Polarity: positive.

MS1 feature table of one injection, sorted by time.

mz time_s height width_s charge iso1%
801.497 375 4.1e3 3 1 42
327.230 375 3.4e3 3 - -
398.331 375 2.6e3 5 - -
548.298 375 5.0e3 4 1 25
292.656 375 2.6e3 3 - -
305.246 376 3.7e3 4 - -
273.955 376 3.0e3 8 - -
757.469 376 1.3e4 3 1 38
546.354 376 8.0e3 3 - -
253.235 376 2.7e3 4 - -
336.310 377 1.1e4 4 - -
151.096 377 8.1e3 3 - -
329.209 377 7.5e3 3 1 18
297.261 377 5.0e3 3 - -
401.285 377 3.1e3 4 - -
316.232 377 4.1e3 5 - -
380.336 377 3.4e3 4 1 24
436.282 377 3.3e3 3 - -
492.238 377 2.8e3 3 - -
352.305 377 2.8e3 5 - -
375.207 377 4.5e3 4 1 23
729.415 377 3.8e3 4 1 41
603.529 377 2.8e3 2 - -
530.323 378 1.5e4 5 1 21
691.461 378 4.2e3 4 - -
531.325 378 3.6e3 3 - -
476.269 378 3.2e3 3 - -
664.725 378 8.0e3 3 - -
647.435 378 7.8e3 3 - -
524.297 378 4.9e3 4 - -
692.484 378 2.9e3 4 1 32
343.196 378 2.7e3 4 2 39
277.216 378 1.3e4 4 1 16
685.391 378 7.0e3 3 1 30
648.455 378 4.3e3 4 - -
280.170 378 2.6e3 2 - -
787.602 378 2.6e3 31 - -
389.303 379 4.5e3 5 - -
515.811 379 3.0e3 3 - -
309.624 379 1.4e4 3 2 28
276.654 379 1.2e4 3 - -
597.283 379 7.9e3 2 - -
564.316 379 4.0e3 3 - -
327.243 379 2.7e3 2 - -
318.626 379 2.6e3 3 - -
603.409 379 1.2e4 4 - -
641.365 379 8.6e3 3 1 32
450.356 379 6.3e3 2 1 30
301.633 379 4.3e3 4 2 43
321.181 379 3.3e3 3 2 38
459.249 379 3.1e3 4 - -
289.174 380 2.8e3 3 2 41
787.610 380 2.7e3 2 - -
366.336 380 6.7e3 3 1 26
603.538 380 2.7e3 3 - -
604.434 380 5.3e3 3 - -
597.339 381 1.1e4 3 1 29
280.657 381 7.6e3 3 2 34
544.336 381 3.4e3 3 1 22
560.401 381 6.9e3 2 - -
393.261 381 6.7e3 7 1 25
299.169 381 4.1e3 3 2 30
553.311 381 1.1e4 4 1 27
319.196 381 3.2e3 3 - -
263.237 381 4.8e3 4 1 18
233.190 381 2.8e3 6 - -
378.229 382 2.6e3 4 - -
437.204 382 8.5e3 3 - -
516.383 382 8.4e3 4 1 27
509.285 382 8.3e3 4 1 29
488.583 382 7.4e3 3 - -
255.140 382 2.7e3 5 - -
257.979 382 2.8e3 6 - -
359.205 382 2.5e3 3 - -
121.064 382 2.5e3 5 - -
271.154 383 8.8e3 4 - -
465.259 383 7.2e3 4 1 23
337.105 383 3.6e3 5 - -
449.501 383 2.7e3 2 - -
472.358 383 1.3e4 4 1 29
405.463 383 5.6e3 3 - -
315.180 383 4.8e3 4 - -
435.308 383 6.0e3 4 2 49
356.279 383 5.7e3 4 1 23
384.286 383 5.5e3 4 - -
435.807 383 3.1e3 5 2 27
400.547 384 1.4e4 3 - -
428.332 384 1.1e4 4 1 21
377.207 384 3.8e3 4 - -
227.127 384 2.9e3 6 - -
277.216 384 1.4e4 4 1 18
463.263 384 2.8e3 5 1 28
303.231 384 1.5e4 3 1 17
408.293 384 6.2e3 3 1 27
327.247 384 5.1e3 7 1 21
295.226 384 3.2e3 4 1 24
359.189 384 3.1e3 2 - -
169.046 385 4.0e3 30 - -
430.270 385 3.5e3 3 1 32
257.975 385 2.7e3 5 - -
218.151 385 2.7e3 9 - -
385.189 385 1.4e4 3 1 19
170.095 385 8.2e3 3 2 22
283.227 385 6.5e3 4 - -
209.191 385 5.3e3 3 - -
301.234 385 4.3e3 4 - -
306.173 385 2.5e3 2 - -
323.220 385 3.6e3 3 - -
191.179 385 3.1e3 3 - -
402.180 385 2.7e3 4 - -
316.231 386 6.3e3 4 - -
329.247 386 5.7e3 7 1 30
218.148 386 2.6e3 3 - -
305.246 386 7.7e3 5 - -
502.288 387 1.2e4 3 1 21
259.631 387 9.9e3 3 2 26
518.254 387 9.2e3 3 1 27
470.383 387 4.7e3 3 - -
475.213 387 8.5e3 4 - -
462.297 387 6.3e3 4 - -
339.287 388 9.3e3 8 1 23
284.330 388 5.4e3 4 1 21
272.666 388 4.4e3 4 2 49
475.412 388 3.5e3 4 - -
314.642 388 3.0e3 4 - -
606.306 388 1.6e4 3 1 30
522.588 388 1.4e4 3 - -
322.631 388 6.8e3 4 2 41
623.297 388 4.7e3 3 1 33
460.278 389 1.5e4 4 1 20
238.627 389 1.2e4 4 2 23
504.344 389 7.6e3 4 1 25
562.241 389 7.4e3 5 1 29
433.201 389 6.3e3 4 1 20
400.304 389 5.3e3 10 - -
260.658 389 5.1e3 3 - -
289.658 389 4.2e3 3 - -
217.104 389 3.9e3 2 - -
438.514 389 3.0e3 2 - -
456.218 389 2.6e3 3 - -
258.130 389 2.5e3 9 - -
476.243 389 1.0e4 4 1 20
546.278 389 6.1e3 5 1 24
281.628 389 3.5e3 4 2 32
372.346 389 3.2e3 4 - -
448.340 389 9.1e3 3 - -
506.284 389 5.4e3 4 1 36
393.261 390 5.8e3 4 - -
502.323 390 4.0e3 4 - -
530.322 390 1.0e4 3 1 28
259.651 390 6.3e3 3 2 34
476.371 390 5.8e3 3 1 31
318.878 391 1.1e4 2 - -
101.951 391 9.3e3 1 - -
231.908 391 7.4e3 22 - -
151.035 391 5.5e3 22 - -
319.195 391 5.2e3 5 - -
229.143 391 3.3e3 2 - -
341.181 391 3.2e3 2 - -
77.038 391 3.0e3 2 - -
199.942 391 2.6e3 3 - -
472.366 391 3.0e3 2 - -
217.107 391 3.8e3 4 - -
572.369 392 8.2e3 3 1 30
257.975 392 2.8e3 2 - -
363.319 392 4.2e3 3 - -
165.045 392 2.6e3 42 - -
337.204 392 4.2e3 5 - -
300.991 393 7.9e3 5 - -
301.140 393 7.1e3 5 1 17
319.220 393 4.1e3 3 - -
257.979 393 2.5e3 2 - -
399.176 393 6.3e3 3 - -
508.303 393 3.0e3 4 - -
259.150 393 2.7e3 4 - -
574.311 393 7.3e3 5 1 30
297.240 393 4.1e3 3 1 18
371.100 393 3.9e3 3 1 37
355.067 393 3.6e3 3 1 38
257.975 394 2.6e3 6 - -
231.904 394 3.4e3 3 - -
414.357 394 5.1e3 4 - -
353.354 395 3.5e3 3 - -
437.189 395 3.2e3 14 - -
229.142 395 3.2e3 2 - -
365.137 395 2.8e3 19 - -
703.573 396 1.0e4 24 - -
406.263 396 5.9e3 26 - -
218.151 396 3.0e3 8 - -
342.335 396 2.5e3 4 - -
603.534 396 3.4e3 16 - -
251.632 397 5.5e3 2 - -
824.538 397 2.9e3 4 1 43
502.261 397 4.8e3 4 1 30
459.218 397 4.7e3 4 - -
486.298 398 6.3e3 3 1 25
326.379 398 4.9e3 4 1 22
261.130 398 2.8e3 8 - -
548.372 399 8.9e3 3 1 30
506.359 399 7.6e3 4 1 24
